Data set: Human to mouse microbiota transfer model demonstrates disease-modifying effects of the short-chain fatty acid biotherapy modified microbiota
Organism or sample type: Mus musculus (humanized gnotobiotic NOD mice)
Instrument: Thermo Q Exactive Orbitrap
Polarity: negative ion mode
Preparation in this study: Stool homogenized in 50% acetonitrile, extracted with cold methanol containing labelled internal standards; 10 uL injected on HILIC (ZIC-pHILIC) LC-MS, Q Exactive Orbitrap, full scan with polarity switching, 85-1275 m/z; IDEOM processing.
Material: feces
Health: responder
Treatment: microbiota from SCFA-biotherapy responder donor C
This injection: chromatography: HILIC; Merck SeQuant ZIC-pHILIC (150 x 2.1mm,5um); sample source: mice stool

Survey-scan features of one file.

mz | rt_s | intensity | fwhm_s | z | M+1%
285.1704 | 459 | 1.9e7 | 8 | 1 | 18
501.3212 | 459 | 1.3e7 | 12 | 1 | 30
249.1492 | 459 | 1.3e7 | 5 | 2 | 26
307.0706 | 459 | 1.1e7 | 6 | - | -
201.1242 | 459 | 1.1e7 | 8 | - | -
291.1437 | 459 | 1.1e7 | 5 | 2 | 33
441.1460 | 459 | 1.0e7 | 4 | - | -
149.0275 | 459 | 1.0e7 | 8 | - | -
540.2552 | 459 | 9.9e6 | 9 | 1 | 25
361.2228 | 459 | 8.4e6 | 7 | 1 | 19
375.1771 | 459 | 8.1e6 | 7 | - | -
210.1259 | 459 | 7.9e6 | 7 | - | -
359.2066 | 459 | 7.1e6 | 6 | - | -
224.0925 | 459 | 6.7e6 | 5 | - | -
345.2278 | 459 | 6.1e6 | 7 | - | -
158.0820 | 459 | 5.4e6 | 6 | - | -
135.0450 | 459 | 5.4e6 | 7 | - | -
198.0769 | 459 | 5.3e6 | 9 | - | -
237.0402 | 459 | 5.0e6 | 8 | - | -
257.6485 | 459 | 4.7e6 | 13 | - | -
252.0874 | 459 | 4.4e6 | 9 | - | -
289.1657 | 459 | 4.3e6 | 8 | - | -
286.0929 | 459 | 4.2e6 | 8 | - | -
236.0573 | 459 | 4.2e6 | 7 | - | -
263.0702 | 459 | 4.2e6 | 6 | - | -
323.0763 | 459 | 4.2e6 | 11 | - | -
215.0482 | 459 | 4.1e6 | 6 | - | -
308.0763 | 459 | 4.1e6 | 7 | - | -
210.0769 | 459 | 3.9e6 | 9 | - | -
334.0929 | 459 | 3.9e6 | 6 | - | -
273.1350 | 459 | 3.8e6 | 8 | - | -
272.1359 | 459 | 3.7e6 | 7 | - | -
351.2171 | 459 | 3.6e6 | 8 | - | -
178.0407 | 459 | 3.5e6 | 7 | - | -
475.1295 | 459 | 3.5e6 | 5 | - | -
305.0879 | 459 | 3.5e6 | 9 | - | -
349.1402 | 459 | 3.3e6 | 5 | - | -
270.0975 | 459 | 3.3e6 | 10 | - | -
393.1927 | 459 | 3.2e6 | 6 | - | -
280.0593 | 459 | 3.2e6 | 5 | - | -
287.1861 | 460 | 5.1e7 | 9 | 1 | 15
258.6563 | 460 | 1.7e7 | 9 | - | -
220.0613 | 460 | 1.0e7 | 10 | 1 | 21
194.0489 | 460 | 7.8e6 | 6 | - | -
227.0560 | 460 | 6.9e6 | 10 | - | -
251.0557 | 460 | 6.2e6 | 12 | - | -
172.1103 | 460 | 5.7e6 | 6 | - | -
224.6084 | 460 | 5.3e6 | 9 | - | -
273.0616 | 460 | 4.8e6 | 10 | - | -
427.1303 | 460 | 4.5e6 | 5 | - | -
238.0720 | 460 | 4.4e6 | 10 | - | -
91.0551 | 460 | 4.4e6 | 5 | - | -
393.0816 | 460 | 4.0e6 | 8 | - | -
225.0403 | 460 | 3.6e6 | 10 | - | -
349.2013 | 460 | 3.6e6 | 9 | - | -
450.2236 | 460 | 3.6e6 | 6 | - | -
260.1137 | 460 | 3.6e6 | 9 | - | -
201.0404 | 460 | 3.3e6 | 10 | - | -
367.2119 | 460 | 3.1e6 | 9 | - | -
243.1145 | 461 | 1.4e8 | 12 | 2 | 28
215.0569 | 461 | 1.2e7 | 10 | - | -
287.0770 | 461 | 1.1e7 | 9 | - | -
195.0660 | 461 | 9.6e6 | 9 | - | -
256.1189 | 461 | 9.0e6 | 8 | - | -
267.0507 | 461 | 8.8e6 | 9 | - | -
257.0665 | 461 | 8.5e6 | 10 | - | -
187.0610 | 461 | 6.1e6 | 10 | - | -
199.0610 | 461 | 5.4e6 | 11 | - | -
198.0406 | 461 | 5.2e6 | 9 | - | -
245.0668 | 461 | 5.2e6 | 10 | - | -
211.0611 | 461 | 4.2e6 | 11 | - | -
214.0718 | 461 | 3.4e6 | 12 | - | -
204.0333 | 461 | 3.4e6 | 8 | - | -
241.0355 | 461 | 3.3e6 | 10 | - | -
87.0449 | 461 | 1.1e8 | 11 | 1 | 6
487.2362 | 461 | 3.8e7 | 14 | 1 | 29
185.0452 | 461 | 3.2e7 | 9 | 1 | 8
229.0714 | 461 | 1.5e7 | 11 | - | -
189.0401 | 461 | 9.5e6 | 11 | - | -
196.0612 | 461 | 8.7e6 | 10 | - | -
184.0612 | 461 | 8.1e6 | 12 | - | -
222.0910 | 461 | 4.4e6 | 10 | - | -
138.0558 | 461 | 4.2e6 | 14 | - | -
179.0018 | 461 | 3.9e6 | 10 | - | -
413.1130 | 461 | 3.5e6 | 10 | - | -
313.1077 | 462 | 2.8e7 | 10 | 1 | 24
203.0558 | 462 | 6.4e6 | 21 | - | -
233.0666 | 462 | 3.3e6 | 11 | - | -
231.0510 | 462 | 3.2e6 | 10 | - | -
253.1303 | 463 | 8.0e6 | 12 | 1 | 13
193.0503 | 465 | 2.2e7 | 12 | - | -
197.0453 | 465 | 4.7e6 | 14 | 1 | 11
287.0558 | 469 | 1.7e7 | 24 | - | -
180.0333 | 469 | 8.0e6 | 13 | 1 | 6
205.0713 | 469 | 3.7e6 | 18 | - | -
491.1249 | 471 | 3.6e6 | 13 | 1 | 23
121.0657 | 473 | 1.4e7 | 11 | 1 | 8
173.0452 | 473 | 7.5e6 | 17 | 1 | 8
165.0554 | 474 | 2.4e8 | 12 | 1 | 10
119.0500 | 474 | 6.7e6 | 11 | 1 | 9
431.1186 | 476 | 8.3e6 | 18 | 1 | 22
122.0246 | 477 | 3.6e7 | 15 | 1 | 7
232.0281 | 477 | 3.4e6 | 14 | - | -
157.0616 | 478 | 2.4e7 | 11 | 1 | 6
239.0558 | 478 | 7.2e6 | 19 | 1 | 11
222.0438 | 478 | 3.2e6 | 22 | - | -
228.0874 | 480 | 4.2e6 | 33 | - | -
181.0174 | 480 | 4.5e6 | 14 | - | -
331.1182 | 482 | 6.7e6 | 20 | - | -
212.0326 | 482 | 4.4e6 | 14 | - | -
144.0452 | 482 | 3.4e6 | 15 | - | -
217.0714 | 482 | 3.1e6 | 21 | - | -
226.0718 | 483 | 1.2e7 | 24 | - | -
190.0506 | 484 | 3.2e8 | 14 | 1 | 11
146.0609 | 484 | 1.9e7 | 14 | 1 | 11
304.6141 | 486 | 9.0e6 | 20 | 2 | 31
229.0714 | 487 | 1.4e7 | 24 | 1 | 11
111.0198 | 487 | 3.2e6 | 12 | - | -
215.0559 | 488 | 1.1e7 | 21 | - | -
311.1241 | 488 | 3.5e6 | 25 | - | -
264.0874 | 489 | 5.9e6 | 16 | 1 | 21
224.0561 | 491 | 1.4e7 | 21 | 1 | 10
613.3881 | 491 | 3.5e6 | 25 | 1 | 38
196.0612 | 493 | 5.8e6 | 17 | 1 | 11
333.1339 | 497 | 5.7e6 | 20 | - | -
156.0664 | 498 | 8.9e6 | 45 | - | -
161.0453 | 499 | 4.2e7 | 18 | 1 | 7
204.0664 | 500 | 1.3e7 | 14 | - | -
165.0555 | 502 | 2.4e7 | 15 | 1 | 9
287.0769 | 502 | 5.3e6 | 34 | - | -
216.0874 | 503 | 9.2e6 | 38 | - | -
159.0297 | 508 | 1.0e7 | 16 | 1 | 7
184.0613 | 508 | 6.1e6 | 26 | 1 | 10
254.0697 | 510 | 1.6e7 | 16 | 1 | 9
171.0297 | 511 | 8.3e6 | 15 | 1 | 9
259.0821 | 511 | 3.9e6 | 36 | 1 | 12
182.0457 | 511 | 3.1e6 | 17 | 1 | 13
236.0562 | 512 | 2.6e7 | 15 | - | -
231.0507 | 515 | 1.6e7 | 16 | 1 | 11
373.1766 | 515 | 3.3e6 | 18 | - | -
237.0599 | 515 | 3.3e6 | 15 | - | -
188.0351 | 518 | 1.9e7 | 15 | 1 | 14
199.0610 | 518 | 1.4e7 | 23 | - | -
111.0198 | 518 | 8.7e6 | 12 | - | -
144.0452 | 518 | 5.7e6 | 15 | 1 | 13
143.0460 | 520 | 1.2e7 | 13 | - | -
234.0438 | 520 | 1.1e7 | 14 | 1 | 9
218.1031 | 521 | 1.5e7 | 42 | - | -
164.9860 | 521 | 1.1e7 | 14 | 1 | 5
177.0225 | 527 | 7.9e6 | 20 | 1 | 7
87.0085 | 530 | 3.3e6 | 22 | - | -
163.0610 | 530 | 2.5e7 | 24 | 1 | 7
153.0191 | 530 | 7.0e6 | 14 | 1 | 8
161.0453 | 531 | 5.0e7 | 20 | 1 | 7
181.0504 | 531 | 2.7e7 | 14 | 1 | 10
220.1009 | 531 | 7.4e6 | 15 | 1 | 11
168.0664 | 531 | 4.9e6 | 15 | 1 | 8
221.0663 | 533 | 3.1e6 | 25 | - | -
225.0072 | 539 | 8.9e6 | 20 | 1 | 7
173.0817 | 539 | 7.6e6 | 36 | 1 | 10
177.0402 | 543 | 5.7e6 | 15 | 1 | 9
206.9966 | 545 | 2.5e7 | 14 | 1 | 7
228.0334 | 545 | 1.7e7 | 19 | 1 | 12
182.0457 | 557 | 3.2e6 | 14 | 1 | 9
251.0783 | 560 | 2.3e7 | 15 | 1 | 10
199.0610 | 560 | 3.8e6 | 25 | - | -
166.0177 | 561 | 2.8e7 | 15 | 1 | 4
243.1235 | 563 | 3.9e6 | 21 | - | -
110.9755 | 563 | 3.4e6 | 14 | - | -
307.0819 | 566 | 6.6e6 | 18 | 1 | 18
212.0562 | 566 | 4.2e6 | 22 | 1 | 10
181.0504 | 570 | 4.6e7 | 15 | 1 | 10
159.0297 | 571 | 5.8e6 | 16 | 1 | 7
196.0282 | 572 | 4.5e6 | 16 | 1 | 7
185.0453 | 575 | 1.3e7 | 20 | 1 | 9
329.1026 | 576 | 8.4e6 | 14 | 1 | 19
187.0722 | 578 | 7.8e6 | 15 | 1 | 7
254.0667 | 581 | 1.5e7 | 21 | 1 | 13
216.0509 | 584 | 5.1e6 | 15 | 1 | 8
172.0613 | 585 | 1.3e7 | 40 | - | -
154.0508 | 585 | 1.1e7 | 16 | 1 | 8
269.1254 | 586 | 8.2e6 | 47 | 1 | 12
117.0556 | 588 | 3.3e6 | 36 | - | -
243.0619 | 591 | 5.6e6 | 16 | 1 | 11
111.0198 | 592 | 1.5e7 | 15 | 1 | 4
164.0715 | 594 | 2.4e7 | 15 | 1 | 10
89.0242 | 594 | 5.5e6 | 12 | - | -
194.9966 | 594 | 5.1e6 | 21 | 1 | 7
272.0770 | 597 | 3.0e6 | 66 | 1 | 13
253.1191 | 599 | 5.4e6 | 17 | 1 | 14
206.9965 | 603 | 1.1e8 | 15 | 1 | 7
332.0772 | 607 | 5.7e6 | 18 | 1 | 20
135.0311 | 611 | 1.2e7 | 14 | 1 | 6
226.0829 | 614 | 7.5e6 | 15 | 1 | 10
211.0279 | 615 | 1.4e7 | 18 | 1 | 8
259.0819 | 616 | 3.4e6 | 32 | 1 | 9
159.0297 | 617 | 3.2e6 | 33 | - | -
172.0072 | 620 | 4.5e6 | 14 | - | -
225.0071 | 624 | 3.0e7 | 27 | 1 | 7
194.0456 | 626 | 1.1e7 | 15 | 1 | 12
